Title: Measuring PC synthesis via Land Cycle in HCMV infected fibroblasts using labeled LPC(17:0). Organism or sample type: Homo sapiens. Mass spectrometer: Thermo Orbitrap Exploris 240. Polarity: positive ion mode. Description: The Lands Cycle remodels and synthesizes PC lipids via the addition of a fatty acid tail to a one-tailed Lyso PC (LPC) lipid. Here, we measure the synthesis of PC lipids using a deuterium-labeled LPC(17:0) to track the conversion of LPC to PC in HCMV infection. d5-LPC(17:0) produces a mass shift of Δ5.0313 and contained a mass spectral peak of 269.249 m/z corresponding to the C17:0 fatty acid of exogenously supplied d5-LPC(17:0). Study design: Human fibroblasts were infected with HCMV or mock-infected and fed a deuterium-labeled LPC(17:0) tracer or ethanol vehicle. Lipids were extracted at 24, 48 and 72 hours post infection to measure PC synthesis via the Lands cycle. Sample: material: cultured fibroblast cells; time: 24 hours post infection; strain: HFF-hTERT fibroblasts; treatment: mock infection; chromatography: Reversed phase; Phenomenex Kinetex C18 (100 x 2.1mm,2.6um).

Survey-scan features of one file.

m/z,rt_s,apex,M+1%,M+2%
1004.8639,698,5.8e4,-,-
851.7100,699,3.9e5,61,-
920.7701,699,1.0e5,75,-
858.7545,700,3.0e5,-,-
643.5426,700,2.1e5,55,-
748.6967,700,2.1e5,69,25
722.6812,700,2.1e5,58,16
669.5581,700,2.0e5,58,-
851.7863,700,1.7e5,-,-
863.7103,700,1.0e5,-,-
815.7022,700,6.2e4,-,-
664.6028,700,2.7e5,46,-
889.8044,700,8.3e4,-,-
638.5874,700,6.1e4,-,-
924.8826,702,1.4e5,44,-
895.8498,702,1.1e5,-,-
610.4103,702,7.7e4,-,-
845.7439,702,5.9e4,-,-
876.8022,703,2.2e5,-,-
855.6835,704,7.7e4,-,-
844.7411,704,8.9e4,-,-
908.7693,704,8.0e4,88,-
942.8482,705,7.2e5,63,-
839.7101,705,6.0e5,63,21
839.7858,705,3.9e5,50,17
914.8170,705,3.2e5,65,-
923.8797,705,2.6e5,-,-
801.6941,705,2.6e5,60,-
866.8170,705,1.8e5,68,-
893.6992,705,1.6e5,52,-
929.8359,705,1.2e5,-,-
838.7859,705,1.1e5,-,-
992.8642,705,6.2e4,88,-
890.7293,705,6.1e4,-,-
946.7855,705,5.9e4,67,-
698.6812,706,1.5e5,59,-
619.5425,707,5.6e5,41,-
771.6838,707,6.7e4,-,-
756.6655,708,3.6e5,59,-
735.5475,708,2.3e5,54,-
784.6967,709,4.4e5,64,19
741.6293,709,2.0e5,48,-
770.6808,709,1.5e5,-,-
889.7256,709,8.5e4,-,-
209.2012,709,6.2e4,-,-
911.8794,709,3.6e5,52,22
925.7965,709,1.9e5,80,-
955.8512,709,1.8e5,-,-
881.6995,709,7.6e4,-,-
964.7391,709,7.1e4,80,-
897.8632,709,6.7e4,-,-
862.7770,710,6.5e5,-,-
892.8326,710,6.0e5,50,-
865.8022,710,5.8e5,-,-
827.7853,710,4.4e5,64,15
940.8324,710,4.3e5,72,-
866.7291,710,4.3e5,-,-
884.7701,710,3.5e5,52,-
902.8187,710,3.0e5,-,-
919.7145,710,1.7e5,67,-
950.8983,710,1.5e5,41,-
832.7411,710,1.2e5,68,-
843.6841,710,1.1e5,-,-
277.1798,710,6.2e4,-,-
295.1903,710,5.9e4,-,-
971.7294,710,5.9e4,-,-
521.4393,710,5.8e4,-,-
934.7859,710,5.7e4,79,-
538.1628,710,5.7e4,-,-
864.8022,711,2.6e5,-,-
1027.9743,711,6.3e4,-,-
865.7256,712,6.9e5,-,-
1572.4285,712,9.0e4,-,-
704.5163,712,7.0e4,-,-
866.8052,712,2.5e5,-,-
1268.1263,712,2.5e5,100,52
710.6807,712,2.1e5,51,-
926.8523,712,1.8e5,66,-
1573.4275,712,1.5e5,125,95
661.5320,712,1.3e5,61,-
682.6497,712,1.1e5,53,-
696.6648,712,7.4e4,-,-
1028.9775,712,7.2e4,-,-
435.3218,712,6.2e4,-,-
949.8952,713,2.1e5,-,-
867.7323,713,1.5e5,-,-
1263.1717,713,1.0e5,98,-
497.3817,713,6.9e4,-,-
506.4203,713,5.6e4,-,-
732.6656,714,1.5e5,60,-
911.7894,714,9.4e4,-,-
711.5473,714,9.0e4,-,-
1319.1471,714,8.7e4,-,-
441.2977,714,8.2e4,-,-
1318.1431,714,6.4e4,-,-
882.7026,714,5.6e4,-,-
760.6966,715,2.3e5,50,-
746.6808,715,9.2e4,-,-
890.8171,717,7.7e5,83,-
922.7856,717,7.4e5,81,-
1006.8795,717,5.8e5,66,-
858.7568,717,3.0e5,58,-
905.8358,717,2.6e5,-,-
869.6997,717,2.5e5,-,-
927.7408,717,1.9e5,63,-
994.8787,717,1.6e5,-,-
899.8784,717,1.6e5,48,-
992.8641,717,1.2e5,69,-
750.5586,717,1.1e5,-,-
921.7146,717,9.5e4,76,-
964.8323,717,8.0e4,70,-
938.8138,717,6.6e4,-,-
521.4391,717,6.1e4,-,-
646.4733,717,5.8e4,-,-
887.7891,717,6.0e5,-,-
852.8012,717,1.6e5,-,-
910.7853,717,1.5e5,-,-
815.7852,717,1.3e5,58,-
489.4152,717,6.9e4,-,-
815.7098,718,3.6e5,55,14
776.7238,718,2.6e5,-,-
786.7124,718,1.7e5,62,-
737.5634,718,7.5e4,58,-
697.5894,719,2.8e5,50,-
870.7025,719,1.5e5,42,-
721.5893,719,5.7e5,56,19
692.6335,719,3.2e5,55,-
758.6809,719,8.6e4,74,-
777.7308,720,1.3e5,-,-
678.6182,720,7.9e4,-,-
728.6672,720,5.8e4,-,-
736.6968,721,4.0e5,45,-
891.7416,721,2.3e5,75,-
708.6656,721,2.3e5,56,-
1320.1581,721,1.1e5,91,56
762.7118,721,1.1e5,-,-
722.6810,721,7.8e4,-,-
683.5737,721,6.6e4,-,-
687.5478,721,1.7e5,69,-
1032.8951,721,1.7e5,67,-
1316.2074,721,1.1e5,-,-
1056.8943,721,6.1e4,-,-
877.7960,722,4.5e5,-,-
948.8010,722,3.1e5,63,-
923.8772,722,2.1e5,-,-
896.7183,722,1.8e5,-,-
633.5580,722,1.7e5,44,-
846.7564,722,1.4e5,-,-
947.7288,722,1.0e5,-,-
371.3157,722,9.5e4,-,-
214.2165,722,7.0e4,-,-
953.7571,722,6.9e4,65,-
739.5616,722,5.6e4,-,-
447.3468,722,6.9e4,-,-
906.8481,724,7.2e5,64,-
841.8011,724,6.8e5,59,19
916.8323,724,6.6e5,73,-
925.8949,724,5.0e5,64,17
963.9110,724,4.5e5,57,24
878.8191,724,4.4e5,-,-
1008.8952,724,3.8e5,-,-
895.7151,724,2.7e5,-,-
930.7605,724,1.3e5,-,-
857.6997,724,1.3e5,66,-
847.7599,724,1.1e5,-,-
948.7321,724,6.5e4,-,-
909.7139,724,6.1e4,-,-
995.8827,724,8.1e4,-,-
897.7180,724,7.1e4,-,-
550.2172,724,6.7e4,-,-
451.3611,725,6.0e4,-,-
924.8012,726,5.9e5,61,-
1009.8983,726,2.4e5,-,-
884.7728,726,1.7e5,61,-
929.7558,726,1.4e5,-,-
976.9139,726,1.2e5,-,-
683.3190,726,5.6e4,-,-
800.7281,726,2.5e5,68,22
721.5891,726,1.9e5,-,-
1647.4488,726,1.1e5,141,-
514.3948,726,6.9e4,-,-
716.6341,727,3.3e5,56,-
724.6961,727,8.9e4,-,-
648.5250,727,6.0e4,-,-
688.1993,727,8.7e4,-,-
371.3582,727,6.3e4,-,-
654.6183,728,5.2e5,52,10
738.7125,728,4.7e5,59,16
288.9219,728,1.2e5,-,-
696.6655,728,6.3e4,-,-
306.2768,728,6.1e4,-,-
921.7310,729,1.9e5,72,-
826.7433,729,1.7e5,83,-
935.7288,729,9.0e4,75,-
973.7447,729,7.5e4,-,-
481.4248,729,7.5e4,-,-
646.4735,729,5.9e4,-,-
697.5893,729,4.3e5,-,-
693.6373,729,3.4e5,30,-
742.6497,729,2.8e5,52,28
